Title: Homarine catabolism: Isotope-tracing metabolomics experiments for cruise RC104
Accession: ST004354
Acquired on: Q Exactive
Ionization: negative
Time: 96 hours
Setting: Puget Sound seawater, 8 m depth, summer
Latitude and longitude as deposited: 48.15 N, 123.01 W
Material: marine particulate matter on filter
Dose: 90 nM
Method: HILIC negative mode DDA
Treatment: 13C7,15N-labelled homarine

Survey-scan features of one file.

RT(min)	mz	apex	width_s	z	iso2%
6.26	112.9843	1.4e4	55	-	-
6.29	212.0172	4.0e4	30	-	-
6.29	216.0247	2.2e4	30	-	-
6.31	251.0781	1.6e4	33	-	-
6.33	147.0661	1.8e4	11	-	-
6.35	96.9761	7.2e4	91	-	-
6.38	141.0001	6.8e4	5	-	-
6.38	327.0233	3.5e4	21	-	-
6.38	265.0438	3.0e4	15	-	-
6.38	79.9559	1.9e4	11	-	-
6.40	212.0940	8.2e4	16	-	-
6.40	145.0508	4.2e4	7	-	-
6.40	188.0591	2.2e4	14	-	-
6.40	339.0499	2.1e4	24	-	-
6.40	206.0460	2.0e4	59	-	-
6.40	112.0157	1.8e4	20	-	-
6.40	329.0204	1.6e4	28	-	-
6.42	212.1307	3.8e4	28	-	-
6.44	131.0351	6.5e4	11	-	-
6.44	118.0398	5.4e4	14	-	-
6.44	107.0237	4.8e4	16	-	-
6.44	157.0509	4.6e4	12	-	-
6.44	149.0458	2.1e4	14	-	-
6.44	156.0555	1.3e4	9	-	-
6.47	61.1150	9.3e4	11	-	-
6.47	61.0166	5.2e4	12	-	-
6.47	211.2791	5.1e4	12	-	-
6.47	212.8740	4.9e4	11	-	-
6.47	164.0342	1.5e4	39	-	-
6.49	141.0002	6.7e4	24	-	-
6.49	124.0504	6.4e4	11	-	-
6.49	147.0665	5.4e4	9	-	-
6.49	68.0128	5.1e4	23	-	-
6.49	159.0665	4.5e4	12	-	-
6.49	108.0554	3.6e4	12	-	-
6.49	114.0183	3.4e4	18	-	-
6.49	162.0662	3.2e4	13	-	-
6.49	108.0190	2.3e4	24	-	-
6.49	167.0340	1.9e4	21	-	-
6.49	160.9483	1.7e4	74	-	-
6.49	198.0778	1.7e4	12	-	-
6.49	152.0455	1.5e4	33	-	-
6.49	98.0346	1.4e4	19	-	-
6.49	108.0384	1.4e4	12	-	-
6.49	135.0297	1.4e4	15	-	-
6.51	103.0136	2.7e4	29	-	-
6.51	188.0589	1.9e4	8	-	-
6.51	212.0252	1.8e4	40	-	-
6.51	179.9574	1.7e4	33	-	-
6.51	61.0017	1.7e4	41	-	-
6.53	87.0438	6.6e4	226	-	-
6.53	184.0065	1.5e4	17	-	-
6.55	79.9560	2.3e4	14	-	-
6.58	121.0506	9.5e4	5	-	-
6.58	133.0507	7.0e4	5	-	-
6.58	163.0615	6.3e4	6	-	-
6.58	122.0347	6.3e4	13	-	-
6.58	238.1272	1.9e4	52	-	-
6.58	133.0395	1.6e4	12	-	-
6.58	94.0285	1.4e4	42	-	-
6.60	61.0169	6.2e4	8	-	-
6.62	121.0282	2.1e4	48	-	-
6.62	244.1299	1.5e4	32	-	-
6.64	95.9828	2.8e4	7	-	-
6.64	156.0291	1.4e4	50	-	-
6.66	212.8741	5.3e4	6	-	-
6.66	211.2786	5.2e4	10	-	-
6.66	61.0361	3.7e4	16	-	-
6.66	188.0593	3.3e4	8	-	-
6.66	248.9727	2.1e4	48	-	-
6.69	61.0168	9.4e4	4	-	-
6.69	98.9655	1.6e4	46	-	-
6.71	328.0449	3.2e4	29	-	-
6.71	159.0665	2.5e4	14	-	-
6.71	228.9313	2.0e4	60	-	-
6.71	172.1209	1.7e4	38	-	-
6.73	125.8990	1.8e4	18	-	-
6.73	203.1031	1.4e4	32	-	-
6.75	140.9644	4.6e4	16	-	-
6.75	76.9900	1.8e4	30	-	-
6.75	204.9123	1.6e4	39	-	-
6.77	157.0145	7.9e4	15	-	-
6.79	96.9684	4.9e4	51	-	-
6.79	61.0361	3.9e4	6	-	-
6.79	98.9325	1.4e4	39	-	-
6.82	61.0008	1.1e5	14	-	-
6.82	61.1150	9.3e4	12	-	-
6.82	61.0168	9.1e4	9	-	-
6.82	211.2787	6.2e4	38	-	-
6.82	188.9385	3.3e4	28	-	-
6.82	131.0350	2.9e4	12	-	-
6.83	162.9590	4.0e4	45	-	-
6.83	212.2362	3.0e4	14	-	-
6.83	132.0191	1.5e4	70	-	-
6.90	133.0507	1.1e5	5	-	-
6.90	131.0351	1.1e5	5	-	-
6.90	121.0507	1.1e5	7	-	-
6.90	134.0347	1.1e5	8	-	-
6.90	148.0505	9.8e4	6	-	-
6.90	157.0509	9.5e4	5	-	-
6.90	159.0666	9.2e4	5	-	-
6.90	171.0666	9.2e4	5	-	-
6.90	136.0504	8.9e4	8	-	-
6.90	163.0615	7.1e4	5	-	-
6.90	147.0665	6.4e4	7	-	-
6.90	186.0777	5.8e4	8	-	-
6.90	173.0823	5.6e4	5	-	-
6.90	146.0712	5.4e4	6	-	-
6.90	177.0772	5.0e4	8	-	-
6.90	140.9851	4.8e4	24	-	-
6.90	162.0662	4.6e4	10	-	-
6.90	144.0556	4.4e4	8	-	-
6.90	96.0554	3.9e4	11	-	-
6.90	189.0773	3.9e4	5	-	-
6.90	90.0084	3.8e4	7	-	-
6.90	198.0778	3.7e4	5	-	-
6.90	89.0131	3.7e4	5	-	-
6.90	116.0241	3.2e4	7	-	-
6.90	108.0553	3.2e4	10	-	-
6.90	137.0344	3.2e4	10	-	-
6.90	149.0457	3.1e4	12	-	-
6.90	119.0602	3.0e4	8	-	-
6.90	161.0822	2.9e4	9	-	-
6.90	135.0552	2.9e4	13	-	-
6.90	187.0617	2.8e4	10	-	-
6.90	160.0505	2.7e4	8	-	-
6.90	174.0775	2.6e4	6	-	-
6.90	158.0713	2.6e4	10	-	-
6.90	183.0666	2.6e4	6	-	-
6.90	200.0933	2.6e4	9	-	-
6.90	173.0460	2.5e4	14	-	-
6.90	165.0771	2.5e4	13	-	-
6.90	123.0188	2.5e4	9	-	-
6.90	161.0459	2.2e4	5	-	-
6.90	135.0664	2.1e4	22	-	-
6.90	162.0774	2.0e4	16	-	-
6.90	119.0238	1.9e4	14	-	-
6.90	95.0601	1.9e4	8	-	-
6.90	61.0029	1.9e4	50	-	-
6.90	164.0455	1.4e4	10	-	-
6.90	114.9329	1.3e4	44	-	-
6.94	90.0264	3.4e4	30	-	-
6.94	194.9050	2.1e4	70	-	-
6.94	184.0065	1.5e4	39	-	-
6.94	95.9841	1.4e4	14	-	-
6.96	61.1149	1.0e5	10	-	-
6.96	167.9307	3.9e4	36	-	-
6.96	97.0281	1.4e4	52	-	-
6.98	129.0181	7.1e4	36	-	-
6.98	61.0166	7.0e4	5	-	-
6.98	236.9793	2.6e4	25	-	-
6.98	212.1231	1.4e4	68	-	-
6.98	220.0083	1.3e4	20	-	-
7.01	145.0507	6.9e4	10	-	-
7.01	101.0231	4.0e4	60	-	-
7.01	238.1273	2.4e4	15	-	-
7.03	157.0121	6.8e4	15	1	-
7.05	157.0143	6.4e4	8	1	-
7.05	212.0178	3.9e4	11	-	-
7.05	169.0972	3.3e4	117	-	-
7.05	175.0102	2.2e4	21	-	-
7.05	111.0075	2.2e4	24	-	-
7.05	116.9583	2.0e4	64	-	-
7.07	141.0002	6.9e4	34	-	-
7.07	136.0334	3.2e4	23	-	-
7.07	133.0314	2.8e4	47	-	-
7.07	136.0270	1.7e4	25	-	-
7.07	212.3618	1.4e4	13	-	-
7.10	61.1150	9.2e4	12	-	-
7.10	157.0147	8.8e4	11	-	-
7.10	197.0049	1.9e4	29	-	-
7.10	212.0259	1.6e4	18	-	-
7.12	173.9833	4.0e4	28	-	-
7.12	152.9983	1.9e4	13	-	-
7.12	235.9531	1.9e4	48	-	-
7.12	158.9553	1.8e4	8	-	-
7.12	213.9757	1.4e4	15	-	-
7.14	153.9970	4.6e4	28	-	-
7.14	171.1017	1.6e4	49	-	-
7.14	355.1870	1.4e4	57	-	-
7.15	153.0045	4.0e4	34	-	-
7.15	292.1916	1.6e4	6	-	-
7.17	98.9545	1.5e4	99	-	-
7.20	111.0550	5.9e4	38	-	-
7.20	107.0238	4.9e4	6	-	-
7.20	198.0780	3.1e4	9	-	-
7.20	119.0238	2.1e4	10	-	-
7.20	165.0771	1.9e4	18	-	-
7.20	98.0346	1.8e4	29	-	-
7.20	119.0602	1.6e4	33	-	-
7.20	133.0588	1.5e4	11	-	-
7.20	216.0883	1.5e4	13	-	-
7.25	226.0827	1.6e4	17	-	-
7.27	158.9553	1.8e4	51	-	-
7.27	61.0026	1.4e4	79	-	-
7.29	121.0507	6.3e4	9	-	-
7.29	133.0507	5.2e4	28	-	-
7.29	159.0666	4.5e4	12	-	-
7.29	121.0282	2.5e4	27	-	-
7.29	189.1024	2.4e4	24	-	-
